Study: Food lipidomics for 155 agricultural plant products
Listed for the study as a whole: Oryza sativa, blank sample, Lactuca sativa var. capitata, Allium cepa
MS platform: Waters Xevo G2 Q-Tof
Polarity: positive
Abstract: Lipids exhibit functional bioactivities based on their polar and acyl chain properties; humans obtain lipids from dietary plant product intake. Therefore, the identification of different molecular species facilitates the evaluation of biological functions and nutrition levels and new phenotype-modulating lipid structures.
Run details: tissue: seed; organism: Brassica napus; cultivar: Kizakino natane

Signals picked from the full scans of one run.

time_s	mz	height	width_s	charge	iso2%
259	788.5415	6.7e2	9	-	-
259	117.0910	4.4e2	14	-	-
259	790.6240	3.5e2	7	-	-
260	797.5946	1.6e3	9	-	-
260	190.9570	1.4e3	10	-	-
260	825.6564	8.4e2	9	-	-
262	596.5235	1.1e3	6	-	-
262	748.5400	9.2e2	6	-	-
262	581.5110	8.3e2	8	-	-
262	964.7739	6.5e2	6	-	-
262	963.7431	5.9e2	10	-	-
262	563.5059	5.7e2	4	-	-
262	893.4719	4.0e2	9	-	-
263	652.5440	8.3e2	10	-	-
263	371.3151	8.2e2	13	-	-
263	193.1512	6.0e2	10	-	-
264	811.6117	7.2e2	6	-	-
264	195.1246	6.5e2	16	-	-
264	791.6058	3.5e2	6	-	-
264	603.5127	4.6e2	8	-	-
264	653.5579	3.5e2	6	-	-
265	251.1889	1.2e3	16	-	-
265	596.5336	7.9e2	8	-	-
265	400.3439	7.0e2	4	-	-
266	942.7201	1.6e3	12	-	-
266	962.7745	1.0e3	5	-	-
266	918.7032	4.7e2	6	-	-
266	421.3171	4.0e2	11	-	-
266	658.5175	3.8e2	6	-	-
267	963.7790	1.1e3	6	-	-
267	658.5339	7.5e2	6	-	-
267	730.5359	6.8e2	4	-	-
267	958.7144	5.4e2	7	-	-
267	338.3359	3.9e2	8	-	-
267	475.3737	3.6e2	6	-	-
268	761.4548	7.9e2	8	-	-
268	824.6596	6.6e2	4	-	-
268	902.5216	6.2e2	4	-	-
268	809.6680	3.5e2	13	-	-
270	940.7240	1.8e3	16	-	-
270	199.1684	8.5e2	15	-	-
270	193.1415	4.9e2	8	-	-
270	117.0935	3.7e2	9	-	-
272	960.7331	5.9e2	12	-	-
273	797.5754	1.5e3	6	-	-
273	894.4990	1.1e3	8	1	-
273	787.2851	8.0e2	7	-	-
273	826.5768	5.0e2	10	-	-
274	195.1219	6.7e2	24	-	-
274	909.5317	4.1e2	8	-	-
276	188.9547	1.5e3	5	-	-
276	917.7366	9.4e2	7	-	-
276	893.5107	8.9e2	8	-	-
276	892.4996	8.6e2	4	-	-
276	741.5183	5.4e2	4	-	-
278	918.7243	1.7e3	9	-	-
278	654.5535	9.2e2	7	-	-
278	228.1997	1.4e3	7	-	-
278	309.2277	5.0e2	9	-	-
278	946.7715	5.0e2	15	-	-
278	959.7720	3.5e2	9	-	-
279	589.4806	6.5e2	3	-	-
279	293.1928	6.0e2	18	-	-
279	960.7636	5.3e2	7	-	-
279	393.2902	5.2e2	19	-	-
279	808.6610	4.5e2	3	-	-
279	984.7688	4.2e2	10	-	-
281	277.2175	1.4e3	8	1	-
281	798.6464	8.1e2	6	-	-
281	983.7892	5.0e2	10	-	-
281	237.1793	4.2e2	9	-	-
281	825.6540	4.1e2	12	-	-
281	672.5351	3.9e2	8	-	-
281	450.3421	3.8e2	5	-	-
281	576.5053	3.3e2	5	-	-
282	762.5992	1.4e3	6	-	-
282	774.5932	1.4e3	6	1	-
282	123.9326	4.1e2	9	-	-
283	654.4507	4.9e2	6	-	-
283	338.3430	4.2e2	8	-	-
283	151.1057	3.4e2	7	-	-
284	167.0337	5.4e2	7	-	-
285	916.7181	1.4e3	8	1	-
285	114.0913	5.8e2	13	-	-
285	418.2418	3.7e2	11	-	-
286	615.4936	1.5e3	5	-	-
286	653.4515	1.3e3	5	-	-
286	673.5417	9.1e2	9	-	-
286	920.7394	8.5e2	7	-	-
286	371.3126	7.6e2	22	-	-
286	449.3290	5.3e2	27	-	-
286	632.4447	4.8e2	9	-	-
286	646.5403	1.0e3	4	-	-
286	940.7193	6.4e2	8	-	-
286	616.4866	6.1e2	5	-	-
286	770.5754	3.6e2	6	-	-
287	672.5176	1.2e3	5	-	-
287	449.3466	4.0e2	10	-	-
289	946.7641	1.7e3	5	1	-
289	801.6179	1.1e3	7	1	-
289	193.1446	8.2e2	15	-	-
289	151.0990	5.7e2	5	-	-
289	544.4874	4.2e2	5	-	-
289	582.5103	1.2e3	6	-	-
289	684.6575	4.7e2	3	-	-
289	587.4540	4.3e2	6	-	-
290	582.5921	8.7e2	3	-	-
290	540.5407	6.0e2	6	-	-
290	951.7245	4.8e2	3	-	-
290	127.1118	4.6e2	3	-	-
290	964.7763	4.4e2	8	-	-
290	167.0381	3.6e2	3	-	-
290	559.5098	9.3e2	5	-	-
290	293.1815	4.7e2	8	-	-
290	959.7199	4.3e2	5	-	-
290	583.5063	4.0e2	4	-	-
291	923.7008	6.7e2	4	-	-
292	524.3991	8.8e2	3	-	-
292	139.0492	6.9e2	3	-	-
292	561.4886	6.9e2	5	-	-
292	941.7363	4.3e2	7	-	-
292	119.0911	3.6e2	6	-	-
292	279.1613	1.4e3	7	-	-
292	428.3766	5.6e2	3	-	-
292	198.1605	4.3e2	4	-	-
293	144.9826	1.5e3	14	-	-
293	959.7548	7.7e2	4	-	-
293	400.3480	5.9e2	2	-	-
293	920.7543	4.0e2	6	-	-
293	578.5031	6.2e2	3	-	-
293	413.2671	5.6e2	8	-	-
293	686.5596	7.4e2	6	1	-
293	114.0931	6.4e2	9	-	-
293	413.2598	4.7e2	11	-	-
293	758.5774	4.7e2	5	1	-
293	561.4805	4.1e2	4	-	-
294	776.6092	1.7e3	6	1	-
294	193.1463	1.1e3	3	-	-
294	428.3838	4.4e2	7	-	-
294	149.0240	1.6e3	118	-	-
294	371.3182	1.4e3	3	-	-
294	785.5788	1.4e3	4	-	-
294	228.1979	1.3e3	7	-	-
294	309.2272	6.6e2	6	-	-
294	441.2977	4.7e2	2	-	-
294	195.1196	3.8e2	3	-	-
295	199.1768	4.2e2	4	-	-
295	570.5059	3.7e2	11	-	-
295	117.0879	3.5e2	7	-	-
295	613.4809	1.2e3	4	-	-
295	926.7551	5.5e2	3	-	-
295	686.5414	5.4e2	5	-	-
295	450.3489	5.0e2	4	-	-
296	927.7483	6.8e2	3	-	-
296	573.4986	6.2e2	3	-	-
296	760.6028	5.2e2	7	-	-
296	873.6945	4.8e2	8	-	-
296	820.6589	4.0e2	4	-	-
296	425.3756	3.4e2	4	-	-
296	949.7095	8.9e2	7	-	-
296	433.3276	5.3e2	4	-	-
296	760.5498	3.3e2	3	-	-
296	934.7325	3.3e2	5	-	-
297	371.3131	6.4e2	2	-	-
297	985.7765	6.4e2	3	1	-
297	338.3322	5.3e2	3	-	-
297	279.1708	4.4e2	6	-	-
297	947.7721	4.1e2	5	-	-
297	822.6528	7.0e2	3	-	-
297	919.7273	6.4e2	2	-	-
297	614.4940	5.7e2	7	-	-
297	393.2914	5.6e2	16	-	-
297	649.5861	4.1e2	2	-	-
298	193.1487	5.6e2	5	-	-
298	940.7414	5.5e2	8	-	-
298	619.5334	4.7e2	7	-	-
298	624.5228	4.3e2	4	-	-
298	583.4642	4.1e2	7	-	-
298	172.1528	3.5e2	4	-	-
298	237.1698	3.4e2	3	-	-
298	816.6746	1.8e3	3	-	-
298	578.5153	7.2e2	3	-	-
298	574.4906	6.6e2	5	-	-
298	948.7583	5.4e2	3	-	-
298	207.1567	5.2e2	2	-	-
298	157.1368	4.3e2	7	-	-
299	898.7239	5.0e2	7	-	-
299	726.4218	4.5e2	5	-	-
299	839.6481	3.8e2	5	-	-
299	151.0970	9.8e2	6	-	-
299	960.7544	7.8e2	4	-	-
299	662.5820	7.3e2	3	-	-
299	198.1621	5.8e2	4	-	-
299	705.5952	5.3e2	6	-	-
299	677.5776	4.9e2	3	-	-
299	163.1331	4.3e2	16	-	-
299	808.6502	4.2e2	8	-	-
299	226.1860	4.0e2	8	-	-
300	746.5582	1.1e3	3	-	-
300	558.5018	8.7e2	6	-	-
300	641.5084	6.8e2	3	-	-
300	573.4884	5.5e2	3	-	-
300	750.6230	4.8e2	4	-	-
300	309.2258	4.5e2	4	-	-
300	421.3140	3.9e2	3	-	-
300	449.3327	3.5e2	4	-	-
301	943.7301	1.0e3	2	-	-
301	622.5243	7.4e2	5	-	-
301	725.4096	7.3e2	9	-	-
301	635.4581	6.9e2	6	-	-
301	864.6500	6.3e2	6	-	-
301	817.6685	5.8e2	2	-	-
301	790.6161	4.8e2	5	-	-
301	868.7023	3.5e2	7	-	-
301	964.7777	3.4e2	5	-	-
301	844.6617	7.3e2	3	-	-
301	433.3356	5.9e2	7	-	-
301	663.5762	5.8e2	7	-	-
301	164.9620	3.6e2	6	-	-
302	371.3107	9.9e2	2	-	-
302	156.1146	7.1e2	3	-	-
302	267.1474	6.7e2	4	-	-
302	940.7256	6.4e2	13	-	-
302	927.7611	5.5e2	6	-	-
302	111.0933	4.8e2	16	-	-
302	596.5399	4.5e2	4	-	-
302	785.5777	4.3e2	5	-	-
302	917.7404	3.6e2	12	-	-
302	704.5871	7.3e2	9	-	-
302	723.4095	6.0e2	6	-	-
302	207.1619	5.0e2	4	-	-
302	619.5218	5.0e2	7	-	-
302	918.7351	4.4e2	8	-	-
302	700.5630	3.9e2	6	-	-
303	193.1422	8.4e2	6	-	-
303	751.6129	6.1e2	5	-	-
303	139.0456	4.1e2	5	-	-
303	228.1989	1.5e3	6	-	-
303	641.4917	8.6e2	7	-	-
303	449.3364	6.6e2	7	-	-
305	649.5588	1.8e3	7	-	-
305	610.1752	1.7e3	4	-	-
305	611.1882	1.1e3	3	-	-
305	338.3394	8.2e2	10	-	-
305	624.5137	7.8e2	5	1	-
305	700.5763	7.3e2	8	-	-
305	690.5663	7.3e2	5	-	-
305	798.6423	5.3e2	6	-	-
305	921.7247	5.2e2	7	-	-
305	960.7346	4.8e2	6	-	-
305	701.4827	4.4e2	6	-	-
305	958.7101	3.8e2	5	-	-
305	167.0359	3.8e2	4	-	-
305	714.5826	3.3e2	6	-	-
305	662.5659	1.1e3	5	-	-
305	267.1429	9.0e2	6	-	-
305	925.7552	9.0e2	6	-	-
305	195.1243	5.7e2	5	-	-
305	622.5393	5.2e2	6	-	-
305	226.1784	4.4e2	3	-	-
306	623.5204	1.7e3	9	-	-
306	656.4777	8.4e2	2	-	-
306	760.5816	7.2e2	6	-	-
306	920.7471	5.0e2	6	-	-
306	601.4812	4.6e2	4	-	-
307	815.6467	6.5e2	7	-	-
307	965.7547	3.7e2	8	-	-
307	564.5026	3.7e2	6	-	-
307	938.7499	3.5e2	7	-	-
307	659.5834	7.9e2	5	-	-
307	585.5331	5.9e2	5	-	-
307	941.7145	4.4e2	11	-	-
307	916.7339	3.3e2	3	-	-
308	699.5990	5.4e2	4	-	-
308	824.6542	6.8e2	4	-	-
308	647.5584	4.1e2	3	-	-
308	790.6371	3.8e2	4	-	-
309	658.5708	1.4e3	3	-	-
309	928.7579	9.7e2	4	-	-
309	477.3670	5.6e2	8	-	-
309	309.2322	4.7e2	9	-	-
309	400.3482	4.1e2	8	-	-
309	318.1421	3.4e2	2	-	-
309	641.5523	1.4e3	7	1	-
309	193.1463	8.5e2	24	-	-
309	226.1854	3.5e2	2	-	-
309	139.0478	3.4e2	7	-	-
310	920.7636	7.0e2	5	1	-
310	948.7786	5.6e2	9	-	-
310	441.2942	5.2e2	2	-	-
310	573.5316	3.5e2	5	-	-
310	897.6939	3.5e2	4	-	-
310	427.3759	1.6e3	5	1	-
310	943.7448	1.2e3	5	-	-
310	902.7216	1.1e3	4	-	-
310	923.6870	1.1e3	3	-	-
310	784.5968	9.3e2	14	-	-
310	572.5204	9.2e2	4	-	-
310	648.5060	8.1e2	1	-	-
310	788.6338	5.8e2	4	-	-
310	117.0930	3.9e2	16	-	-
310	589.4758	9.2e2	2	-	-
311	950.7095	3.8e2	4	-	-
311	900.7308	1.6e3	7	-	-
311	228.1955	1.5e3	26	-	-
311	787.6090	1.1e3	4	-	-
311	920.7478	1.1e3	2	-	-
311	102.0926	9.1e2	7	-	-
311	947.7770	7.5e2	9	-	-
311	199.1749	5.7e2	6	-	-
311	847.7033	5.4e2	3	-	-
311	139.0413	3.7e2	5	-	-
311	849.6921	3.5e2	3	-	-
311	172.1538	3.3e2	3	-	-
311	824.6638	8.6e2	5	-	-
311	901.7214	7.8e2	6	-	-
311	785.5777	5.9e2	9	-	-
311	549.5018	5.6e2	3	-	-
311	983.7462	4.6e2	8	-	-
311	728.5966	3.4e2	9	-	-
312	399.3449	1.6e3	47	-	-
312	622.5568	7.6e2	9	-	-
312	951.7266	4.9e2	4	-	-
312	157.1359	4.6e2	5	-	-
312	156.1148	4.0e2	4	-	-
312	967.7424	3.6e2	9	-	-
312	823.7019	3.5e2	6	-	-
312	127.1124	3.5e2	8	-	-
313	923.7115	1.6e3	4	-	-
313	922.7222	1.4e3	7	-	-
313	599.5036	8.8e2	7	-	-
313	875.7024	7.5e2	6	1	-
313	822.6678	5.6e2	8	-	-
313	421.3219	4.9e2	9	-	-
314	631.4724	1.4e3	7	-	-
314	796.5626	1.2e3	4	-	-
314	686.4376	5.3e2	6	-	-
314	785.6048	4.4e2	6	-	-
314	614.5583	3.8e2	7	-	-
314	207.1563	3.4e2	7	-	-
314	709.5112	3.3e2	7	-	-
315	928.7414	1.4e3	6	-	-
315	616.4902	1.2e3	7	-	-
315	929.7268	1.1e3	6	-	-
315	171.1331	5.6e2	8	-	-
315	313.2752	4.2e2	8	-	-
315	585.4831	3.8e2	8	-	-
316	784.5838	8.5e2	12	-	-
316	948.7620	8.3e2	4	-	-
316	114.0938	5.8e2	16	-	-
316	167.0344	5.5e2	13	-	-
316	237.1727	4.1e2	6	-	-
316	416.3740	3.9e2	33	-	-
317	281.2480	6.3e2	10	-	-
317	936.7456	4.7e2	8	-	-
317	504.3198	4.2e2	7	-	-
317	938.7160	4.2e2	9	-	-
317	947.6748	3.7e2	14	-	-
318	786.5875	1.6e3	12	-	-
318	625.5505	1.2e3	8	-	-
318	943.7547	1.2e3	15	-	-
318	339.2877	8.1e2	12	-	-
318	753.6306	8.0e2	7	1	-
318	931.6941	7.4e2	8	-	-
318	940.7098	3.5e2	10	-	-
320	946.7434	1.8e3	12	-	-
320	590.5512	1.4e3	7	-	-
320	901.7358	1.4e3	9	-	-
320	626.5392	1.0e3	10	-	-
320	707.5970	1.0e3	9	-	-
320	962.7660	9.7e2	13	1	-
320	907.6927	8.0e2	13	-	-
320	714.5958	7.3e2	10	-	-
320	710.5892	6.5e2	8	-	-
320	563.5054	5.8e2	7	-	-
320	929.7808	5.4e2	13	-	-
320	908.7197	5.2e2	14	-	-
320	542.5091	3.9e2	5	-	-
320	923.7806	3.8e2	12	-	-
322	901.6987	1.5e3	12	-	-
322	962.7394	9.6e2	13	-	-
322	692.5786	6.3e2	8	-	-
322	728.6069	6.2e2	5	-	-
322	275.1680	4.7e2	7	-	-
322	450.3587	4.4e2	12	-	-
323	664.5853	1.5e3	11	-	-
323	654.5851	1.4e3	9	-	-
323	900.7572	1.0e3	12	-	-
323	967.7648	8.9e2	9	-	-
323	752.6311	8.5e2	10	-	-
323	919.7353	6.7e2	8	-	-
323	949.7005	6.0e2	9	-	-
323	964.7995	5.5e2	12	-	-
323	904.7521	5.1e2	8	-	-
323	840.6737	3.4e2	9	-	-
324	952.7233	9.9e2	6	-	-
324	706.6105	6.1e2	8	-	-
324	727.4224	5.5e2	9	-	-
324	780.4260	4.6e2	9	-	-
325	930.7656	1.8e3	8	-	-
